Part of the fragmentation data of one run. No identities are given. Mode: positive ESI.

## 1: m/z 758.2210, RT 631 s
Mz 221.0837 Int 1711
Mz 281.0503 Int 10000
Mz 282.0505 Int 3337
Mz 355.0692 Int 1715
Mz 429.0871 Int 3066
Mz 430.0887 Int 2312
Mz 503.1077 Int 4644
Mz 504.1061 Int 3201
Mz 505.1029 Int 2079
Mz 758.2200 Int 3162

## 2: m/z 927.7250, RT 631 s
Mz 57.0688 Int 3608
Mz 81.0683 Int 3481
Mz 83.0848 Int 5107
Mz 123.1147 Int 4583
Mz 317.2064 Int 4177
Mz 335.2151 Int 4028
Mz 336.2274 Int 4500
Mz 615.4890 Int 5190
Mz 671.4801 Int 10000
Mz 927.7216 Int 3198

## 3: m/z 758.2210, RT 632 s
Mz 221.0846 Int 3853
Mz 281.0512 Int 10000
Mz 282.0505 Int 3872
Mz 355.0693 Int 4897
Mz 429.0883 Int 5747
Mz 430.0902 Int 2522
Mz 503.1079 Int 4897
Mz 504.1092 Int 4268
Mz 505.1055 Int 3262
Mz 758.2192 Int 5835

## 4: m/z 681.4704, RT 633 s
Mz 119.0844 Int 10000
Mz 132.0717 Int 1136
Mz 134.0681 Int 2429
Mz 199.1123 Int 832
Mz 245.2325 Int 649
Mz 251.1430 Int 1887
Mz 398.2040 Int 925
Mz 681.4680 Int 1248

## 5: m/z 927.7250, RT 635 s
Mz 152.1139 Int 741
Mz 335.2176 Int 665
Mz 361.2717 Int 953
Mz 495.2391 Int 833
Mz 634.3702 Int 706
Mz 657.5042 Int 426
Mz 676.4230 Int 801
Mz 927.7238 Int 10000

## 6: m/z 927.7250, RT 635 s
Mz 71.0838 Int 3340
Mz 299.2022 Int 2205
Mz 317.1378 Int 3960
Mz 322.2212 Int 3772
Mz 335.2145 Int 6123
Mz 615.5066 Int 2158
Mz 670.4865 Int 2291
Mz 897.5533 Int 2261
Mz 897.5924 Int 2935
Mz 927.7265 Int 10000

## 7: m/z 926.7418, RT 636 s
Mz 215.1372 Int 2617
Mz 481.3798 Int 7358
Mz 584.5123 Int 3486
Mz 641.0802 Int 3293
Mz 671.4870 Int 7729
Mz 694.4103 Int 1818
Mz 707.2547 Int 4297
Mz 811.4199 Int 2717
Mz 870.5778 Int 10000
Mz 883.6698 Int 1692

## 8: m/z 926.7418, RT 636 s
Mz 97.0635 Int 8760
Mz 137.0590 Int 5767
Mz 157.0990 Int 8521
Mz 161.1303 Int 10000
Mz 222.2300 Int 4812
Mz 228.1380 Int 8101
Mz 489.3535 Int 5454
Mz 509.2570 Int 7563
Mz 572.4188 Int 4666
Mz 672.4701 Int 5659

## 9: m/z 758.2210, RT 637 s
Mz 221.0837 Int 1769
Mz 281.0511 Int 10000
Mz 282.0509 Int 1727
Mz 341.0164 Int 1790
Mz 429.0883 Int 3538
Mz 430.0890 Int 1440
Mz 503.1065 Int 4412
Mz 504.1077 Int 2441
Mz 505.1047 Int 1744
Mz 758.2219 Int 3367

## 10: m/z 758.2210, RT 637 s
Mz 221.0838 Int 3115
Mz 281.0505 Int 10000
Mz 282.0509 Int 3735
Mz 341.0195 Int 2035
Mz 429.0868 Int 6567
Mz 430.0913 Int 2413
Mz 503.1060 Int 7700
Mz 504.1059 Int 4258
Mz 505.1057 Int 2598
Mz 758.2208 Int 3447

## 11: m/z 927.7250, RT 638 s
Mz 577.5071 Int 739
Mz 579.4713 Int 879
Mz 607.3074 Int 946
Mz 726.3690 Int 1085
Mz 770.5328 Int 784
Mz 860.5252 Int 880
Mz 909.7720 Int 1561
Mz 910.5818 Int 769
Mz 912.6490 Int 1110
Mz 927.7211 Int 10000

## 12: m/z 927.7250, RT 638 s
Mz 71.0846 Int 1967
Mz 157.0983 Int 4580
Mz 201.1641 Int 2512
Mz 405.1439 Int 2661
Mz 571.2631 Int 1708
Mz 623.4234 Int 3066
Mz 639.4493 Int 2336
Mz 653.2974 Int 2269
Mz 666.4789 Int 1603
Mz 927.7297 Int 10000

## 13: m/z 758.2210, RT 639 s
Mz 73.0465 Int 6528
Mz 147.0647 Int 7886
Mz 207.0328 Int 1917
Mz 221.0845 Int 3352
Mz 222.0855 Int 1947
Mz 281.0512 Int 10000
Mz 282.0516 Int 2267
Mz 341.0183 Int 4983
Mz 342.0195 Int 1898
Mz 355.0689 Int 2715

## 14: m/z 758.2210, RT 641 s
Mz 221.0834 Int 2830
Mz 281.0518 Int 10000
Mz 282.0507 Int 2554
Mz 355.0677 Int 2371
Mz 415.0367 Int 2236
Mz 429.0849 Int 2976
Mz 430.0890 Int 2111
Mz 503.1083 Int 6553
Mz 504.1073 Int 4382
Mz 758.2181 Int 4346

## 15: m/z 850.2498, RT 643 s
Mz 221.0833 Int 1819
Mz 223.0625 Int 2346
Mz 355.0670 Int 10000
Mz 356.0686 Int 4016
Mz 371.0988 Int 6548
Mz 372.1001 Int 7749
Mz 416.0401 Int 1866
Mz 429.0856 Int 2303
Mz 430.0904 Int 2600
Mz 445.1197 Int 3857

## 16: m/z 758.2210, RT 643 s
Mz 221.0841 Int 3232
Mz 281.0521 Int 10000
Mz 282.0523 Int 3062
Mz 283.0479 Int 5103
Mz 355.0677 Int 5830
Mz 430.0877 Int 3826
Mz 504.1068 Int 5073
Mz 505.1023 Int 5146
Mz 638.0865 Int 2070
Mz 758.2195 Int 3569

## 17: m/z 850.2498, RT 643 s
Mz 223.0637 Int 5278
Mz 279.1186 Int 1847
Mz 341.0190 Int 1820
Mz 355.0673 Int 7969
Mz 357.0618 Int 2517
Mz 371.0993 Int 10000
Mz 371.4603 Int 2051
Mz 429.0849 Int 2527
Mz 430.0907 Int 2399
Mz 445.1197 Int 3442

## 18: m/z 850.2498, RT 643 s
Mz 251.1617 Int 3792
Mz 266.9977 Int 5947
Mz 281.0498 Int 6021
Mz 297.0799 Int 3198
Mz 341.0156 Int 7612
Mz 355.0677 Int 8608
Mz 356.0700 Int 10000
Mz 357.0718 Int 3044
Mz 431.0874 Int 3176
Mz 580.5035 Int 3318

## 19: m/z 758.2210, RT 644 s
Mz 73.0457 Int 5552
Mz 111.0790 Int 2406
Mz 147.0652 Int 2646
Mz 208.0311 Int 2529
Mz 221.0799 Int 5498
Mz 281.0507 Int 7588
Mz 282.0559 Int 3540
Mz 341.0175 Int 10000
Mz 355.0684 Int 4380
Mz 415.0360 Int 8159

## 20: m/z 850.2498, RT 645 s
Mz 282.0564 Int 1147
Mz 296.1016 Int 1433
Mz 298.1855 Int 1077
Mz 331.2379 Int 1434
Mz 342.0204 Int 1096
Mz 355.0719 Int 2664
Mz 371.0988 Int 10000
Mz 372.1030 Int 2715
Mz 372.9940 Int 1205
Mz 607.5596 Int 1642

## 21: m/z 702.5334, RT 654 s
Mz 167.1059 Int 3997
Mz 272.2694 Int 3215
Mz 306.1388 Int 6890
Mz 339.2938 Int 2413
Mz 423.2842 Int 5815
Mz 447.3197 Int 9927
Mz 537.4572 Int 4546
Mz 545.4550 Int 2151
Mz 584.4278 Int 10000

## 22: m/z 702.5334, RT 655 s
Mz 71.0843 Int 10000
Mz 86.0662 Int 6167
Mz 100.9663 Int 1229
Mz 139.0396 Int 4346
Mz 207.2030 Int 1570
Mz 300.2705 Int 3430
Mz 354.3193 Int 2881
Mz 365.2053 Int 771
Mz 510.7143 Int 1013
Mz 616.4822 Int 2098

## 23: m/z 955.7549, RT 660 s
Mz 175.1361 Int 1879
Mz 341.1351 Int 917
Mz 607.4146 Int 990
Mz 656.5970 Int 2585
Mz 769.6071 Int 770
Mz 813.5466 Int 1677
Mz 867.6255 Int 566
Mz 881.7300 Int 907
Mz 929.6718 Int 1876
Mz 955.7474 Int 10000

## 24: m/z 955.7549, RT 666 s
Mz 99.1145 Int 1093
Mz 525.3523 Int 863
Mz 769.6135 Int 1345
Mz 780.5585 Int 1277
Mz 786.5425 Int 1443
Mz 855.6005 Int 1409
Mz 883.6570 Int 1389
Mz 885.6207 Int 1896
Mz 939.7751 Int 2856
Mz 955.7491 Int 10000

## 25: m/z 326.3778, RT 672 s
Mz 288.0470 Int 1216
Mz 326.3767 Int 10000

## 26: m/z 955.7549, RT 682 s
Mz 97.1011 Int 6919
Mz 137.0418 Int 5630
Mz 233.1762 Int 4502
Mz 239.2337 Int 5425
Mz 309.2741 Int 3459
Mz 465.0802 Int 3352
Mz 604.4275 Int 3899
Mz 657.4991 Int 4626
Mz 905.5376 Int 3071
Mz 955.7486 Int 10000

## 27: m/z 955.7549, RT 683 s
Mz 620.5701 Int 1138
Mz 661.5300 Int 2549
Mz 702.4715 Int 2163
Mz 798.6334 Int 3074
Mz 805.5018 Int 2769
Mz 823.6104 Int 1007
Mz 940.6169 Int 2993
Mz 955.7460 Int 10000

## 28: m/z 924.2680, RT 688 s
Mz 73.0469 Int 4917
Mz 207.0236 Int 3059
Mz 249.1854 Int 2605
Mz 269.2444 Int 2605
Mz 281.0493 Int 8926
Mz 341.0131 Int 6865
Mz 355.0680 Int 10000
Mz 356.0721 Int 4888
Mz 358.0686 Int 3298
Mz 429.0898 Int 3711

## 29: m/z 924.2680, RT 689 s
Mz 221.0842 Int 2969
Mz 223.0795 Int 1893
Mz 355.0715 Int 5156
Mz 357.0610 Int 1880
Mz 371.1013 Int 10000
Mz 372.0993 Int 2786
Mz 373.0954 Int 4944
Mz 429.0882 Int 3594
Mz 445.1217 Int 3167
Mz 446.1200 Int 2053

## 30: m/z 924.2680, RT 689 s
Mz 147.0634 Int 3069
Mz 281.0480 Int 4104
Mz 282.0467 Int 1842
Mz 295.0815 Int 1836
Mz 341.0174 Int 3318
Mz 343.0217 Int 3025
Mz 355.0671 Int 10000
Mz 356.0656 Int 3350
Mz 417.0296 Int 3379
Mz 429.0838 Int 2632

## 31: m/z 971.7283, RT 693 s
Mz 57.0712 Int 2096
Mz 115.0573 Int 3147
Mz 117.0722 Int 2343
Mz 217.1186 Int 4084
Mz 238.0727 Int 2474
Mz 331.1901 Int 1614
Mz 633.4480 Int 1450
Mz 690.4883 Int 1470
Mz 937.6777 Int 1863
Mz 971.7193 Int 10000

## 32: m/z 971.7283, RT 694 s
Mz 57.0340 Int 2556
Mz 83.0477 Int 1437
Mz 165.1610 Int 4448
Mz 321.1303 Int 1599
Mz 565.3794 Int 1443
Mz 597.2416 Int 2092
Mz 767.5366 Int 1619
Mz 851.5693 Int 978
Mz 933.6381 Int 1490
Mz 971.7236 Int 10000

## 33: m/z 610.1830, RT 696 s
Mz 73.0461 Int 1011
Mz 147.0661 Int 868
Mz 221.0833 Int 2539
Mz 222.0846 Int 920
Mz 281.0489 Int 3435
Mz 355.0698 Int 10000
Mz 356.0680 Int 5527
Mz 357.0648 Int 2766
Mz 417.0347 Int 1157
Mz 610.1815 Int 1508

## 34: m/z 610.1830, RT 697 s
Mz 73.0464 Int 10000
Mz 147.0654 Int 1459
Mz 185.1332 Int 717
Mz 221.0837 Int 2666
Mz 266.9971 Int 4966
Mz 267.9962 Int 760
Mz 274.2470 Int 789
Mz 281.0518 Int 1387
Mz 282.0473 Int 959
Mz 355.0699 Int 1326

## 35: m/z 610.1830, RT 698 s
Mz 73.0456 Int 2600
Mz 165.0916 Int 1758
Mz 223.0792 Int 2705
Mz 281.0534 Int 5098
Mz 282.0492 Int 1847
Mz 355.0686 Int 10000
Mz 356.0692 Int 3149
Mz 357.0654 Int 2820
Mz 416.0359 Int 2317
Mz 489.0562 Int 2455

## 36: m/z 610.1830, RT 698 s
Mz 73.0469 Int 10000
Mz 74.0468 Int 3376
Mz 161.0958 Int 1903
Mz 221.0885 Int 1997
Mz 266.9968 Int 8501
Mz 268.9974 Int 3145
Mz 281.0501 Int 2018
Mz 327.9610 Int 4124
Mz 355.0694 Int 1954
Mz 400.9833 Int 5767

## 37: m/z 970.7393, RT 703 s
Mz 264.1312 Int 6294
Mz 421.3185 Int 4055
Mz 547.4613 Int 3948
Mz 595.4594 Int 7539
Mz 616.4365 Int 5156
Mz 662.4882 Int 4465
Mz 664.4238 Int 6729
Mz 730.5618 Int 10000
Mz 807.5906 Int 5703
Mz 903.5623 Int 4460

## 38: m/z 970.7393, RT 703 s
Mz 64.9763 Int 9414
Mz 123.0807 Int 8530
Mz 163.0463 Int 4270
Mz 189.1707 Int 10000
Mz 270.0366 Int 5703
Mz 339.1919 Int 3477
Mz 349.2061 Int 3833
Mz 377.2609 Int 9043
Mz 619.4802 Int 6475
Mz 835.5734 Int 4636

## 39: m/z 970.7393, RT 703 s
Mz 57.0688 Int 10000
Mz 106.8530 Int 3352
Mz 109.1021 Int 2256
Mz 141.1255 Int 1763
Mz 168.0715 Int 1932
Mz 376.2160 Int 1842
Mz 421.1788 Int 2150
Mz 577.5159 Int 2111
Mz 744.5004 Int 2350
Mz 927.6307 Int 2098

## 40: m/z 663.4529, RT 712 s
Mz 57.0695 Int 4758
Mz 67.0538 Int 1984
Mz 307.1089 Int 2322
Mz 383.1390 Int 2930
Mz 439.2033 Int 6792
Mz 440.2044 Int 2534
Mz 495.2628 Int 10000
Mz 496.2727 Int 4001
Mz 551.3262 Int 1215
Mz 552.3320 Int 1250

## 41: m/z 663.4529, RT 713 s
Mz 57.0699 Int 4934
Mz 327.0751 Int 2194
Mz 328.0864 Int 1104
Mz 383.1387 Int 2773
Mz 439.2017 Int 6304
Mz 440.2071 Int 2396
Mz 495.2650 Int 10000
Mz 496.2683 Int 5503
Mz 497.2710 Int 1550
Mz 551.3236 Int 1494

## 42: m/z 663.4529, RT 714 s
Mz 57.0694 Int 4160
Mz 58.0734 Int 837
Mz 327.0764 Int 2185
Mz 383.1413 Int 3301
Mz 439.2026 Int 7310
Mz 440.2045 Int 2003
Mz 495.2643 Int 10000
Mz 496.2673 Int 6255
Mz 497.2731 Int 1081
Mz 552.3325 Int 1162

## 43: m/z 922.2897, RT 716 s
Mz 73.0469 Int 2349
Mz 265.9081 Int 3081
Mz 266.9972 Int 2368
Mz 281.0499 Int 4102
Mz 297.0866 Int 1852
Mz 341.0136 Int 9092
Mz 355.0697 Int 10000
Mz 356.0756 Int 4226
Mz 357.0650 Int 4465
Mz 605.4152 Int 2491

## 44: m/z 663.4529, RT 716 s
Mz 57.0699 Int 1646
Mz 327.0761 Int 1619
Mz 383.1388 Int 1211
Mz 439.2029 Int 5435
Mz 440.2070 Int 1871
Mz 495.2647 Int 10000
Mz 496.2684 Int 2766
Mz 497.2715 Int 792
Mz 551.3289 Int 1786
Mz 552.3278 Int 451

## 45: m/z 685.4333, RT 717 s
Mz 70.0647 Int 905
Mz 95.0846 Int 2063
Mz 211.0769 Int 2031
Mz 313.1762 Int 1129
Mz 431.2683 Int 758
Mz 555.4302 Int 587
Mz 685.4332 Int 10000

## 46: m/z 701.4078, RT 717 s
Mz 69.0683 Int 9517
Mz 83.0483 Int 2786
Mz 202.1571 Int 3369
Mz 248.1386 Int 6001
Mz 267.1918 Int 6284
Mz 294.2197 Int 10000
Mz 373.1953 Int 7349

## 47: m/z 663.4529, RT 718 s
Mz 57.0694 Int 1747
Mz 327.0743 Int 907
Mz 383.1371 Int 1278
Mz 439.2021 Int 6685
Mz 440.2048 Int 2769
Mz 495.2657 Int 10000
Mz 496.2683 Int 4878
Mz 497.2721 Int 1500
Mz 551.3268 Int 1879
Mz 552.3294 Int 1081

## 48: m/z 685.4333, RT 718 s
Mz 89.0572 Int 1652
Mz 159.1126 Int 2903
Mz 167.1407 Int 1683
Mz 188.1128 Int 3313
Mz 395.2686 Int 546
Mz 447.3044 Int 2284
Mz 644.4093 Int 1093
Mz 681.2271 Int 1548
Mz 685.4305 Int 10000

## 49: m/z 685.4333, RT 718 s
Mz 71.0509 Int 1389
Mz 73.0252 Int 2163
Mz 135.1150 Int 395
Mz 185.1336 Int 212
Mz 187.0309 Int 1268
Mz 212.2044 Int 2400
Mz 277.1585 Int 566
Mz 345.2280 Int 962
Mz 685.4330 Int 10000

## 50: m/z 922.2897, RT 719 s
Mz 73.0466 Int 4905
Mz 149.0602 Int 2273
Mz 223.0635 Int 8711
Mz 266.9980 Int 3916
Mz 281.0505 Int 4580
Mz 341.0158 Int 7065
Mz 355.0696 Int 10000
Mz 356.0715 Int 3333
Mz 429.0878 Int 2688
Mz 430.0865 Int 2469

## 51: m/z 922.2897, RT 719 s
Mz 73.0466 Int 10000
Mz 74.0468 Int 952
Mz 207.0312 Int 927
Mz 221.0826 Int 876
Mz 223.0630 Int 1501
Mz 267.0002 Int 3357
Mz 281.0510 Int 2158
Mz 282.0460 Int 840
Mz 341.0149 Int 2776
Mz 355.0664 Int 1211

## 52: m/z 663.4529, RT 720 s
Mz 325.2339 Int 1653
Mz 495.2599 Int 4631
Mz 497.2742 Int 988
Mz 531.2536 Int 1530
Mz 551.2265 Int 1124
Mz 551.3309 Int 5098
Mz 552.3306 Int 5327
Mz 607.3928 Int 10000
Mz 608.3940 Int 4243
Mz 663.4478 Int 9448

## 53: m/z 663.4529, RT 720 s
Mz 57.0695 Int 4153
Mz 211.2034 Int 668
Mz 383.1402 Int 1034
Mz 384.1431 Int 554
Mz 439.2010 Int 6787
Mz 440.2103 Int 1017
Mz 495.2671 Int 10000
Mz 496.2688 Int 4600
Mz 551.3292 Int 2415
Mz 552.3231 Int 1328

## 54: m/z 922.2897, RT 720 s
Mz 73.0467 Int 10000
Mz 147.0656 Int 1636
Mz 207.0329 Int 5210
Mz 266.9976 Int 9097
Mz 267.9993 Int 1355
Mz 281.0497 Int 4324
Mz 325.9821 Int 1294
Mz 341.0157 Int 2690
Mz 342.0159 Int 2717
Mz 343.0134 Int 1403

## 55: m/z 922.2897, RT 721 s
Mz 73.0474 Int 6479
Mz 223.0623 Int 2250
Mz 266.9980 Int 2773
Mz 281.0508 Int 3420
Mz 341.0166 Int 9009
Mz 355.0677 Int 8672
Mz 356.0700 Int 10000
Mz 357.0661 Int 3101
Mz 429.0892 Int 3445
Mz 430.0858 Int 2651

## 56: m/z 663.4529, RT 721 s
Mz 57.0714 Int 3057
Mz 147.1170 Int 1885
Mz 383.1380 Int 5752
Mz 439.2030 Int 10000
Mz 440.2116 Int 3889
Mz 495.2691 Int 5698
Mz 496.2722 Int 5825
Mz 551.3298 Int 4363
Mz 592.3957 Int 1274
Mz 593.7160 Int 2299

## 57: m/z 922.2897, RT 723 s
Mz 73.0465 Int 4609
Mz 281.0533 Int 5649
Mz 341.0164 Int 9814
Mz 342.0170 Int 2607
Mz 355.0698 Int 10000
Mz 356.0665 Int 3538
Mz 357.0678 Int 2549
Mz 429.0915 Int 1959
Mz 431.0837 Int 1631
Mz 891.6153 Int 1785

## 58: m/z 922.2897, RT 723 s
Mz 281.0480 Int 2292
Mz 293.1131 Int 2213
Mz 355.0700 Int 8682
Mz 356.0687 Int 3545
Mz 371.1029 Int 10000
Mz 372.1013 Int 3604
Mz 429.0904 Int 3696
Mz 430.0901 Int 1949
Mz 445.1184 Int 8423
Mz 446.1204 Int 3787

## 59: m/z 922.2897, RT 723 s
Mz 73.0459 Int 4197
Mz 147.0656 Int 3557
Mz 268.0022 Int 2834
Mz 341.0158 Int 5151
Mz 355.0691 Int 10000
Mz 356.0713 Int 3474
Mz 357.0688 Int 3777
Mz 371.0993 Int 2216
Mz 429.0818 Int 3699
Mz 430.0863 Int 2231

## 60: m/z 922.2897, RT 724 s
Mz 222.0874 Int 2356
Mz 281.0519 Int 6611
Mz 355.0682 Int 5298
Mz 371.0995 Int 10000
Mz 372.1004 Int 2949
Mz 373.0982 Int 4417
Mz 429.0884 Int 3860
Mz 445.1257 Int 3396
Mz 446.1272 Int 1791
Mz 922.2896 Int 2177

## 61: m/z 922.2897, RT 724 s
Mz 73.0461 Int 5259
Mz 190.0482 Int 2566
Mz 266.9975 Int 2886
Mz 267.9983 Int 2996
Mz 281.0522 Int 3354
Mz 341.0199 Int 4363
Mz 342.0154 Int 3467
Mz 355.0682 Int 10000
Mz 356.0709 Int 5566
Mz 430.0882 Int 3020

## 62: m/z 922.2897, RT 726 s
Mz 221.0836 Int 2791
Mz 355.0668 Int 4714
Mz 371.0984 Int 10000
Mz 372.1019 Int 3096
Mz 373.0994 Int 3042
Mz 429.0847 Int 1597
Mz 431.0943 Int 2023
Mz 445.1179 Int 2610
Mz 519.1428 Int 1433
Mz 795.9575 Int 1898

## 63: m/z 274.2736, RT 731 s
Mz 70.0648 Int 963
Mz 102.0925 Int 2532
Mz 106.0863 Int 4329
Mz 274.2707 Int 10000

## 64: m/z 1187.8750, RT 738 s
Mz 175.1342 Int 10000
Mz 176.1358 Int 5193
Mz 224.1696 Int 4718
Mz 442.3379 Int 3017
Mz 522.8823 Int 7178
Mz 677.0024 Int 5375
Mz 706.5356 Int 2544
Mz 807.5869 Int 3554
Mz 1181.8846 Int 2571
Mz 1187.8751 Int 3832

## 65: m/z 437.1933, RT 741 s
Mz 89.0602 Int 10000
Mz 151.0946 Int 4941
Mz 365.8013 Int 3008
Mz 419.2552 Int 3564
Mz 437.1893 Int 7266

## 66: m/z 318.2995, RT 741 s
Mz 102.0899 Int 10000
Mz 256.2612 Int 3733
Mz 270.2813 Int 668
Mz 282.2615 Int 3005
Mz 318.3031 Int 5142

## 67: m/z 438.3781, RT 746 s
Mz 133.0834 Int 10000
Mz 134.0856 Int 5771

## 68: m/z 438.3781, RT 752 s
Mz 67.0496 Int 1642
Mz 89.0597 Int 10000
Mz 109.0662 Int 2634
Mz 242.1164 Int 4443
Mz 276.8139 Int 4824
Mz 352.3004 Int 4558

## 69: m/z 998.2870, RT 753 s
Mz 223.0589 Int 3640
Mz 297.0779 Int 3901
Mz 355.0705 Int 4341
Mz 371.1010 Int 10000
Mz 372.1008 Int 4849
Mz 429.0841 Int 6704
Mz 445.1227 Int 4570
Mz 446.1181 Int 7456
Mz 504.1165 Int 3677
Mz 519.1370 Int 6851

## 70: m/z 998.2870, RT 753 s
Mz 73.0462 Int 10000
Mz 147.0648 Int 3936
Mz 221.0830 Int 2358
Mz 266.9977 Int 2527
Mz 268.9949 Int 1694
Mz 281.0497 Int 1194
Mz 341.0183 Int 2302
Mz 342.0182 Int 1243
Mz 355.0690 Int 3181
Mz 357.0652 Int 1232

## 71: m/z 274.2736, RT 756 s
Mz 106.0861 Int 6929
Mz 212.2354 Int 1803
Mz 256.2622 Int 4890
Mz 274.2710 Int 10000

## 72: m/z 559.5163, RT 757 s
Mz 195.1199 Int 1431
Mz 559.5167 Int 10000

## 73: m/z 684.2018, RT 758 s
Mz 71.0861 Int 2024
Mz 73.0462 Int 10000
Mz 74.0475 Int 4844
Mz 147.0673 Int 3328
Mz 148.0674 Int 2090
Mz 207.0287 Int 2098
Mz 221.0835 Int 5918
Mz 223.0800 Int 2830
Mz 266.9992 Int 4233
Mz 341.0265 Int 2174

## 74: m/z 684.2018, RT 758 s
Mz 73.0463 Int 10000
Mz 147.0654 Int 5137
Mz 221.0836 Int 1482
Mz 267.0006 Int 2703
Mz 281.0502 Int 5405
Mz 283.0449 Int 1570
Mz 341.0147 Int 3865
Mz 342.0217 Int 2393
Mz 343.0197 Int 2900
Mz 355.0714 Int 4312

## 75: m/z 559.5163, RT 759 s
Mz 71.0485 Int 256
Mz 71.0866 Int 575
Mz 81.0685 Int 1893
Mz 97.0991 Int 1647
Mz 173.0957 Int 471
Mz 187.1470 Int 853
Mz 323.3173 Int 110
Mz 559.5128 Int 10000

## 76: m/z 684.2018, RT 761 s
Mz 221.0841 Int 4519
Mz 281.0501 Int 2615
Mz 341.0166 Int 3706
Mz 342.0161 Int 1377
Mz 355.0691 Int 4900
Mz 356.0714 Int 2032
Mz 429.0890 Int 10000
Mz 430.0896 Int 5522
Mz 431.0866 Int 4412
Mz 684.2024 Int 2258

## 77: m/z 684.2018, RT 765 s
Mz 73.0463 Int 2524
Mz 221.0842 Int 3203
Mz 341.0195 Int 2448
Mz 355.0689 Int 4709
Mz 356.0713 Int 2620
Mz 357.0658 Int 1703
Mz 429.0882 Int 10000
Mz 430.0870 Int 7329
Mz 431.0868 Int 3301
Mz 684.2000 Int 2395

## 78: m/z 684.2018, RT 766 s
Mz 73.0462 Int 2399
Mz 221.0834 Int 4905
Mz 341.0175 Int 5229
Mz 355.0692 Int 6050
Mz 357.0654 Int 2698
Mz 370.1201 Int 2450
Mz 429.0856 Int 10000
Mz 430.0876 Int 6733
Mz 431.0849 Int 4631
Mz 684.2021 Int 2842

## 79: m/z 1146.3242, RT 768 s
Mz 73.0465 Int 1747
Mz 223.0640 Int 1071
Mz 281.0513 Int 2749
Mz 341.0182 Int 3481
Mz 355.0694 Int 10000
Mz 356.0699 Int 3088
Mz 371.1014 Int 2407
Mz 429.0886 Int 4224
Mz 430.0895 Int 1322
Mz 431.0861 Int 1479

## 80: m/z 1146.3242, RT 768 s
Mz 73.0463 Int 10000
Mz 147.0646 Int 4602
Mz 207.0311 Int 2201
Mz 266.9970 Int 4714
Mz 281.0503 Int 4790
Mz 282.0494 Int 1547
Mz 341.0180 Int 8242
Mz 342.0190 Int 1804
Mz 355.0685 Int 7007
Mz 356.0729 Int 2010

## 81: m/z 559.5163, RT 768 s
Mz 135.0788 Int 651
Mz 559.5146 Int 10000

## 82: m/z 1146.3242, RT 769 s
Mz 73.0466 Int 10000
Mz 147.0660 Int 2374
Mz 207.0317 Int 1364
Mz 266.9991 Int 5107
Mz 281.0499 Int 5923
Mz 341.0166 Int 7397
Mz 342.0164 Int 1594
Mz 343.0161 Int 1852
Mz 355.0699 Int 6655
Mz 356.0697 Int 3013

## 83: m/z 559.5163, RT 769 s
Mz 101.0601 Int 1779
Mz 109.0995 Int 5293
Mz 115.0575 Int 1770
Mz 121.0976 Int 1576
Mz 133.0840 Int 1429
Mz 157.0981 Int 467
Mz 351.1175 Int 3035
Mz 462.0196 Int 1605
Mz 541.4684 Int 1088
Mz 559.5121 Int 10000

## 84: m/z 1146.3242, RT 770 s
Mz 355.0692 Int 8770
Mz 356.0709 Int 3674
Mz 371.1014 Int 10000
Mz 372.0977 Int 4441
Mz 429.0878 Int 4717
Mz 445.1196 Int 7065
Mz 446.1228 Int 2393
Mz 447.1159 Int 2769
Mz 504.1080 Int 2172
Mz 519.1385 Int 2306

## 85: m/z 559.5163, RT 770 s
Mz 357.1983 Int 1339
Mz 559.5156 Int 10000

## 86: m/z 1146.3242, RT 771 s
Mz 73.0469 Int 2046
Mz 221.0826 Int 1707
Mz 281.0516 Int 3457
Mz 341.0164 Int 3442
Mz 355.0688 Int 10000
Mz 356.0716 Int 2942
Mz 357.0690 Int 1758
Mz 371.1004 Int 4099
Mz 429.0874 Int 3206
Mz 430.0897 Int 1504

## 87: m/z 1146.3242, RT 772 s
Mz 355.0693 Int 6504
Mz 356.0667 Int 2725
Mz 371.1015 Int 10000
Mz 372.1015 Int 3188
Mz 429.0889 Int 4775
Mz 430.0885 Int 2666
Mz 445.1196 Int 4949
Mz 446.1192 Int 2206
Mz 503.1084 Int 3972
Mz 1146.3159 Int 2445

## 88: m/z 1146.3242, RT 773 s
Mz 221.0811 Int 2874
Mz 281.0492 Int 2729
Mz 355.0703 Int 10000
Mz 371.1003 Int 9468
Mz 372.1020 Int 4983
Mz 429.0884 Int 8247
Mz 430.0877 Int 3767
Mz 445.1188 Int 8208
Mz 446.1181 Int 2671
Mz 519.1358 Int 2688

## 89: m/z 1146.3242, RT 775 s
Mz 221.0836 Int 1725
Mz 355.0696 Int 4385
Mz 356.0705 Int 2178
Mz 371.1001 Int 10000
Mz 372.1042 Int 2097
Mz 429.0876 Int 3311
Mz 430.0872 Int 2490
Mz 445.1199 Int 3247
Mz 446.1205 Int 2808
Mz 503.1085 Int 2688

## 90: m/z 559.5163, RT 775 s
Mz 83.0835 Int 5024
Mz 95.0849 Int 10000
Mz 109.0997 Int 2256
Mz 147.1140 Int 3013
Mz 149.1311 Int 6108
Mz 161.1307 Int 6650
Mz 541.4369 Int 1610
Mz 559.5125 Int 6035

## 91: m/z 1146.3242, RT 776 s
Mz 73.0460 Int 1932
Mz 281.0518 Int 3674
Mz 282.0518 Int 1602
Mz 341.0156 Int 3665
Mz 343.0132 Int 1415
Mz 355.0692 Int 10000
Mz 356.0712 Int 3215
Mz 371.1011 Int 4932
Mz 429.0870 Int 5347
Mz 431.0830 Int 1447

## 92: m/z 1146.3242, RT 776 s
Mz 73.0465 Int 10000
Mz 266.9987 Int 4954
Mz 281.0497 Int 7153
Mz 282.0520 Int 1842
Mz 341.0172 Int 5894
Mz 342.0194 Int 2384
Mz 355.0699 Int 6958
Mz 356.0676 Int 3076
Mz 357.0716 Int 1293
Mz 429.0872 Int 1786

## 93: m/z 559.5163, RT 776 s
Mz 171.0415 Int 5435
Mz 218.0413 Int 1035
Mz 283.1325 Int 3206
Mz 507.0144 Int 667
Mz 559.5129 Int 10000

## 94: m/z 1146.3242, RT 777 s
Mz 73.0464 Int 10000
Mz 207.0330 Int 1309
Mz 266.9984 Int 3489
Mz 267.9984 Int 1010
Mz 281.0498 Int 2998
Mz 341.0169 Int 3528
Mz 355.0712 Int 4570
Mz 356.0709 Int 967
Mz 357.0661 Int 1184
Mz 358.0656 Int 985

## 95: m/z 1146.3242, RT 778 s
Mz 73.0468 Int 10000
Mz 147.0634 Int 4004
Mz 266.9977 Int 3540
Mz 281.0499 Int 4565
Mz 282.0517 Int 2218
Mz 341.0190 Int 6675
Mz 342.0213 Int 3013
Mz 343.0149 Int 2104
Mz 355.0701 Int 6025
Mz 356.0699 Int 2277

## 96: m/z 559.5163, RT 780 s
Mz 133.0618 Int 10000
Mz 472.2337 Int 2349
Mz 559.5126 Int 8062

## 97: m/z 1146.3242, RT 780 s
Mz 223.0588 Int 2346
Mz 355.0703 Int 9468
Mz 371.1024 Int 10000
Mz 429.0857 Int 3342
Mz 430.0842 Int 3794
Mz 445.1221 Int 3962
Mz 446.1260 Int 3169
Mz 447.1139 Int 1814
Mz 505.1119 Int 1768
Mz 1146.3248 Int 2009

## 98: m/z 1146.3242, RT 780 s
Mz 73.0467 Int 3723
Mz 281.0494 Int 5815
Mz 342.0143 Int 2329
Mz 355.0697 Int 10000
Mz 356.0713 Int 2174
Mz 371.1023 Int 3481
Mz 372.1007 Int 4993
Mz 429.0875 Int 7524
Mz 430.0887 Int 2676
Mz 445.1257 Int 2554

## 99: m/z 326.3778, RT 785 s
Mz 326.3770 Int 10000
Mz 326.7777 Int 467

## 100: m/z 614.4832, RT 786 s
Mz 116.0590 Int 1344
Mz 117.0559 Int 1824
Mz 163.1122 Int 10000
Mz 327.2059 Int 7300

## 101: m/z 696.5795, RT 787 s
Mz 72.0450 Int 7665
Mz 397.2970 Int 7558
Mz 398.2644 Int 663
Mz 423.3051 Int 10000
Mz 510.4663 Int 4822
Mz 522.0045 Int 7219
Mz 552.2990 Int 1841
Mz 681.4584 Int 7550

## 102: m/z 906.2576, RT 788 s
Mz 74.0475 Int 2954
Mz 107.0834 Int 2751
Mz 207.0326 Int 8628
Mz 209.0279 Int 2749
Mz 221.0836 Int 10000
Mz 281.0522 Int 2837
Mz 324.9851 Int 2544
Mz 341.0165 Int 9629
Mz 355.0701 Int 9209
Mz 357.0668 Int 2646

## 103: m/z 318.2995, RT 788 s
Mz 70.0651 Int 10000
Mz 256.5784 Int 829
Mz 300.2657 Int 9091

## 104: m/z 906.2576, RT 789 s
Mz 73.0456 Int 4453
Mz 147.0644 Int 8218
Mz 221.0842 Int 10000
Mz 281.0509 Int 3264
Mz 341.0196 Int 5303
Mz 342.0204 Int 3782
Mz 355.0684 Int 6519
Mz 356.0702 Int 5884
Mz 402.9763 Int 2959
Mz 430.0892 Int 3208

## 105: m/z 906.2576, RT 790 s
Mz 73.0471 Int 8286
Mz 147.0650 Int 6411
Mz 208.0334 Int 6279
Mz 221.0855 Int 6919
Mz 223.0824 Int 4700
Mz 281.0522 Int 9360
Mz 341.0158 Int 4285
Mz 355.0665 Int 10000
Mz 356.0724 Int 2866
Mz 429.0902 Int 4661

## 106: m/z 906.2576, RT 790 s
Mz 281.0490 Int 2041
Mz 295.1032 Int 3323
Mz 341.2090 Int 3083
Mz 355.0696 Int 10000
Mz 356.0708 Int 2891
Mz 416.7967 Int 2357
Mz 429.0868 Int 8325
Mz 430.0880 Int 2556
Mz 431.0847 Int 6689
Mz 906.2565 Int 2729

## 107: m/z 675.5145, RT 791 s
Mz 396.3344 Int 3379
Mz 659.6293 Int 214
Mz 675.5190 Int 10000

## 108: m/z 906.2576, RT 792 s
Mz 207.0313 Int 2952
Mz 221.0839 Int 2252
Mz 281.0492 Int 2190
Mz 355.0680 Int 8027
Mz 356.0666 Int 5889
Mz 357.0742 Int 2020
Mz 401.9850 Int 2014
Mz 429.0914 Int 10000
Mz 430.0875 Int 3765
Mz 906.2544 Int 6724

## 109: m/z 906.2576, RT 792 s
Mz 73.0470 Int 7358
Mz 147.0656 Int 3105
Mz 207.0326 Int 3435
Mz 221.0849 Int 7510
Mz 222.0858 Int 2979
Mz 281.0498 Int 10000
Mz 341.0161 Int 6113
Mz 355.0691 Int 7271
Mz 357.0661 Int 2249
Mz 429.0873 Int 2371

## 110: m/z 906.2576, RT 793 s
Mz 221.0855 Int 1798
Mz 281.0511 Int 1572
Mz 283.0451 Int 1934
Mz 341.0178 Int 2451
Mz 355.0688 Int 6768
Mz 356.0728 Int 3076
Mz 359.0617 Int 2004
Mz 429.0861 Int 10000
Mz 430.0864 Int 5459
Mz 906.2616 Int 4363

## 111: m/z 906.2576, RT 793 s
Mz 73.0455 Int 3308
Mz 208.0301 Int 2720
Mz 221.0829 Int 6787
Mz 281.0501 Int 2246
Mz 282.0482 Int 2712
Mz 341.0187 Int 8242
Mz 342.0213 Int 2793
Mz 355.0676 Int 10000
Mz 356.0727 Int 2859
Mz 429.0919 Int 4148

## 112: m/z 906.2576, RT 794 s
Mz 281.0482 Int 1230
Mz 283.0454 Int 1538
Mz 295.1040 Int 1622
Mz 355.0687 Int 10000
Mz 356.0723 Int 1719
Mz 357.0669 Int 2100
Mz 429.0874 Int 7559
Mz 430.0877 Int 5303
Mz 431.0878 Int 2087
Mz 906.2572 Int 3687

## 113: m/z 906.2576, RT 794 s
Mz 73.0463 Int 4199
Mz 147.0646 Int 3303
Mz 207.0328 Int 3650
Mz 221.0847 Int 5410
Mz 267.0012 Int 2083
Mz 281.0491 Int 4636
Mz 341.0167 Int 10000
Mz 355.0707 Int 7769
Mz 356.0740 Int 2352
Mz 429.0881 Int 3210

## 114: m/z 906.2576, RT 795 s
Mz 221.0832 Int 1824
Mz 281.0496 Int 3855
Mz 282.0503 Int 1703
Mz 295.1024 Int 1697
Mz 355.0702 Int 10000
Mz 356.0649 Int 1989
Mz 429.0897 Int 8960
Mz 430.0924 Int 3271
Mz 431.0851 Int 2520
Mz 906.2561 Int 7485

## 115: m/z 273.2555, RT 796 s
Mz 57.0693 Int 10000
Mz 58.0656 Int 8760
Mz 149.0209 Int 6426
Mz 212.2435 Int 1346

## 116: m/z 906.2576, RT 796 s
Mz 221.0846 Int 3857
Mz 222.0833 Int 2537
Mz 281.0493 Int 4700
Mz 296.0990 Int 1630
Mz 355.0687 Int 7856
Mz 356.0668 Int 2305
Mz 429.0877 Int 10000
Mz 430.0869 Int 3213
Mz 431.0855 Int 3223
Mz 906.2560 Int 3301

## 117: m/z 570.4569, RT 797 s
Mz 89.0580 Int 10000
Mz 95.0847 Int 4045
Mz 110.0343 Int 1702

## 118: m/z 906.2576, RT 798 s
Mz 73.0468 Int 4314
Mz 207.0342 Int 2717
Mz 221.0831 Int 6567
Mz 281.0495 Int 5176
Mz 341.0169 Int 10000
Mz 355.0691 Int 9019
Mz 356.0687 Int 5127
Mz 415.0318 Int 2411
Mz 429.0906 Int 5034
Mz 430.0881 Int 2659

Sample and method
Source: Tunicata
MS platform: 6545 Q-TOF LC/MS
Preparation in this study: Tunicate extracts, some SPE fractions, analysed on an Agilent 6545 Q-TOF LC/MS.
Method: Agilent 6545 Q-TOF LC/MS
Material: tunicate
Data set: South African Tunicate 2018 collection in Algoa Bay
